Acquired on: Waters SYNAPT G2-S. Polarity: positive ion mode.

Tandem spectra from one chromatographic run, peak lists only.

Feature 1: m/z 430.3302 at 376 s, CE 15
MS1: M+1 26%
109.1002:14 122.1039:14 145.1009:22 156.0921:14 253.1362:15 255.1549:35 257.1131:25 391.2394:21 409.7418:13 430.3299:999

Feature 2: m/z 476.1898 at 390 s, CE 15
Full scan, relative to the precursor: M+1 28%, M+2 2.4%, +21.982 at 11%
145.1045:94 175.0390:999 176.0435:66 227.1591:63 300.1583:98 302.1364:93 303.1560:64 312.0876:116 313.0928:244 398.3072:64

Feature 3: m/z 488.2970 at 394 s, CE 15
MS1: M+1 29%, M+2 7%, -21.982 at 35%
141.0682:125 163.0749:83 169.0645:267 170.0701:83 199.0187:81 201.0933:94 229.0876:429 314.1761:146 315.1561:999 316.1645:135

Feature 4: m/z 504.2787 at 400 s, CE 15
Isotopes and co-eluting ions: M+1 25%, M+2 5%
121.8454:86 141.0692:73 227.0709:105 269.1735:146 328.2494:149 329.1712:164 329.2110:80 405.2033:80 486.2652:153 504.2782:999

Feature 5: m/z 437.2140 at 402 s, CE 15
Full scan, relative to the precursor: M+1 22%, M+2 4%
105.0721:495 117.0714:495 169.0965:420 200.7622:450 205.0835:532 261.1400:360 263.1619:999 264.1659:502 336.9768:345 393.1946:322

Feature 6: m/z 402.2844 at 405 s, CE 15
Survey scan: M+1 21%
107.0853:518 130.0492:337 140.9332:276 176.0667:262 205.1561:369 262.0808:283 310.0672:296 324.1583:512 399.2534:269 402.2858:999

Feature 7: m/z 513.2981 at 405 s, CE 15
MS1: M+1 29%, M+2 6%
130.0836:847 133.0650:931 279.1253:694 337.1916:830 337.2309:880 339.2126:813 340.1864:796 341.1781:746 467.1574:999 473.1516:844

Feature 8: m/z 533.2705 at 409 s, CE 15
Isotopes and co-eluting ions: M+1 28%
195.0701:94 282.2188:72 341.1708:89 341.2090:157 359.1526:79 359.1821:999 359.2169:500 360.1868:148 360.2226:113 361.2339:88

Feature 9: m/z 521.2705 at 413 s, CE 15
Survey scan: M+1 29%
196.1661:153 289.1511:98 345.2372:999 346.2006:193 346.2421:112 347.2114:345 347.2557:178 377.2483:120 378.2464:121 521.2697:121

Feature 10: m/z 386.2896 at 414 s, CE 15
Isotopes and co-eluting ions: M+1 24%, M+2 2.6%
125.0262:195 144.1042:195 155.0031:218 199.8164:999 209.1396:228 222.1218:205 245.1079:200 245.1716:897 251.0978:223 289.1434:186

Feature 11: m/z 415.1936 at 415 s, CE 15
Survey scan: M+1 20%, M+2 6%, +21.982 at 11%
119.0847:582 121.1009:575 143.0843:615 145.1013:746 147.1162:712 159.1146:622 173.1329:897 185.1341:593 239.1613:999 340.2722:603

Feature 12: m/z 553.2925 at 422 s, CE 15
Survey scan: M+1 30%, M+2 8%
155.8206:727 221.1683:476 377.2314:542 377.2647:403 379.1238:280 379.2794:470 381.2028:319 511.2217:999 512.2288:739 553.2871:776

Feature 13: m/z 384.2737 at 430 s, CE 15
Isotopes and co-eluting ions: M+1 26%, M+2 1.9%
109.1001:905 136.9239:562 161.1324:514 195.1772:723 209.1333:546 212.0387:437 223.1691:453 226.1604:640 367.1394:671 369.2033:999

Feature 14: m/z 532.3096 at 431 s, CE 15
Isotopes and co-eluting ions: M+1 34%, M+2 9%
176.9543:56 275.1951:73 303.0639:59 309.2095:65 342.1225:85 355.2050:68 359.2179:999 359.2260:207 486.2485:61 532.3126:536

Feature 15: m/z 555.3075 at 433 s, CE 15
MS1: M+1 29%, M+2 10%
105.0695:92 135.0694:67 144.0997:103 150.9854:61 162.1104:81 169.1048:68 189.1630:113 333.2133:165 365.2046:63 555.3102:999

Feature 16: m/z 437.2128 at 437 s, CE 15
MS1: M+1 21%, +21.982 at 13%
123.0458:612 130.0822:591 133.0979:591 147.1170:877 202.0331:591 231.1385:999 246.0125:632 263.9804:693 421.2303:652 437.2068:612

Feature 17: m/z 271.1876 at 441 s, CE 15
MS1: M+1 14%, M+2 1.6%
148.0855:206 153.0237:281 159.0893:250 160.1130:205 181.0639:194 182.0771:194 199.0699:175 207.0340:193 230.1357:206 271.1846:999

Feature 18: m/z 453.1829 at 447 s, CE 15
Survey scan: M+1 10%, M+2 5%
119.0862:555 123.9770:533 149.0980:621 219.0950:575 277.1836:688 373.1572:755 374.1913:999 385.1680:644 410.3044:955 413.2585:740

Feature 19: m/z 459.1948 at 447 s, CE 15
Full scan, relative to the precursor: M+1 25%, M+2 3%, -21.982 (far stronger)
194.8962:480 211.1469:719 270.8535:679 297.2177:460 314.3314:999 335.0267:519 342.2885:639 346.1120:519 355.1571:579 357.1388:779

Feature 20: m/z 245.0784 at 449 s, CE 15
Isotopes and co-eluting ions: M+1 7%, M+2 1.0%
121.9708:442 130.0661:442 145.0982:692 157.0665:423 162.9380:423 175.1084:730 188.0855:365 189.0884:479 203.0565:380 203.1063:999

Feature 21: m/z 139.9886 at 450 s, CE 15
128.0645:999

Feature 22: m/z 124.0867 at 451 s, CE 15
100.7358:999

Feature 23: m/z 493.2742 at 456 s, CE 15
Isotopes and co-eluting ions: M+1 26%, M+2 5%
135.0152:353 199.0181:734 301.1270:587 321.2029:808 351.0638:379 351.1375:355 393.0221:453 406.1255:440 475.2770:514 493.2714:999

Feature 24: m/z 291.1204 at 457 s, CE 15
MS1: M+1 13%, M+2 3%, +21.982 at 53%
111.0542:619 115.0067:460 157.9881:499 166.0438:679 176.1107:739 189.1277:599 233.0832:480 245.1709:999 247.0303:699 275.2013:519

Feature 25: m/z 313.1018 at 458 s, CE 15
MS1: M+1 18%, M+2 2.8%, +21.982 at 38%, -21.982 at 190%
105.0721:694 134.1082:611 145.0612:638 146.0766:805 155.1413:638 161.1299:777 164.1169:555 230.9286:999 249.2270:749 255.1196:916

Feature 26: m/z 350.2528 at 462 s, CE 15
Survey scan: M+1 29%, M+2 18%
115.0943:999 153.0223:310 171.0445:554 171.1222:540 200.1512:297 202.1170:567 253.0642:378 265.1218:378 285.1402:459 311.1232:306

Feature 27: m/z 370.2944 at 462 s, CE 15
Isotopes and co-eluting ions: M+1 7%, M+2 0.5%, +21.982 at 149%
134.9619:756 163.0065:881 163.1446:759 171.1181:735 211.8259:793 243.1332:999 270.8115:911 326.8399:911 341.0666:911 352.1548:881

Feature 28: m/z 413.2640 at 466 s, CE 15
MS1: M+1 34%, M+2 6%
124.0441:890 132.9433:565 143.0860:498 182.9954:478 240.9872:434 257.0800:999 267.2114:456 272.0451:521 319.1464:521 413.2667:569

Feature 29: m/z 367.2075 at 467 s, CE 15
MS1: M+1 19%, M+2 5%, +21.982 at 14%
138.0132:522 142.0812:590 147.1175:999 160.9799:522 169.0885:931 170.0614:431 182.0979:431 184.0643:590 198.1288:409 199.1514:610

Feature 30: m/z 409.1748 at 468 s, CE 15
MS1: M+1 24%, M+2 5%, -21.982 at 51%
163.8023:999 212.0987:577 222.8266:511 272.8747:611 273.1060:733 278.9744:699 351.9327:477 359.1301:500 363.0563:522 409.1803:731
